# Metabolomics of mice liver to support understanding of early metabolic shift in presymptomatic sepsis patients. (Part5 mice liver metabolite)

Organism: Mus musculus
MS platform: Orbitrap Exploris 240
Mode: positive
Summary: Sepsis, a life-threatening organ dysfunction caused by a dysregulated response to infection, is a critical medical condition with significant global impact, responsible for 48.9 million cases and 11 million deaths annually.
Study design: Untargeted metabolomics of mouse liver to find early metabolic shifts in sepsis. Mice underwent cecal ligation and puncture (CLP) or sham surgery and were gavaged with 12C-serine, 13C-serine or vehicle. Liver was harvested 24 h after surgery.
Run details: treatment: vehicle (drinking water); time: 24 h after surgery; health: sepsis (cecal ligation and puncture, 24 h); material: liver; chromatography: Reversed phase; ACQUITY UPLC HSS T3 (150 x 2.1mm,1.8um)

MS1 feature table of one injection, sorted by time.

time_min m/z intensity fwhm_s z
12.92 483.816 7.0e4 7 -
12.92 106.086 7.0e4 13 -
12.93 408.368 1.7e5 14 -
12.93 139.075 7.7e4 18 -
12.93 369.384 6.9e4 32 -
12.94 304.261 3.1e5 6 -
12.94 543.842 7.3e4 22 -
12.95 300.290 7.4e4 20 -
12.96 136.990 7.7e4 65 -
12.97 579.361 8.4e4 20 -
12.97 269.211 8.4e4 7 -
12.97 481.890 7.3e4 19 -
12.98 609.380 1.0e5 45 -
12.98 85.101 8.3e4 27 -
12.98 760.463 7.1e4 6 -
12.98 213.185 7.1e4 39 -
12.99 787.604 1.2e5 11 -
12.99 359.243 8.2e4 67 -
12.99 287.269 8.2e4 9 -
12.99 152.969 7.6e4 7 -
12.99 139.112 7.4e4 78 -
13.00 363.330 1.3e5 6 -
13.00 148.097 7.3e4 24 -
13.00 279.232 7.0e4 17 -
13.01 239.237 5.1e5 7 1
13.01 374.307 4.9e5 6 1
13.01 379.262 2.2e5 7 -
13.01 388.323 1.9e5 7 -
13.01 257.247 1.5e5 8 -
13.01 357.280 1.5e5 7 -
13.01 393.278 1.4e5 7 -
13.01 121.101 1.1e5 10 -
13.01 135.117 9.5e4 63 -
13.01 409.252 8.9e4 4 -
13.01 84.044 8.6e4 82 -
13.02 373.311 1.5e5 5 -
13.02 431.209 9.0e4 3 -
13.02 97.101 8.6e4 11 -
13.02 535.335 8.3e4 41 -
13.02 532.710 7.8e4 5 -
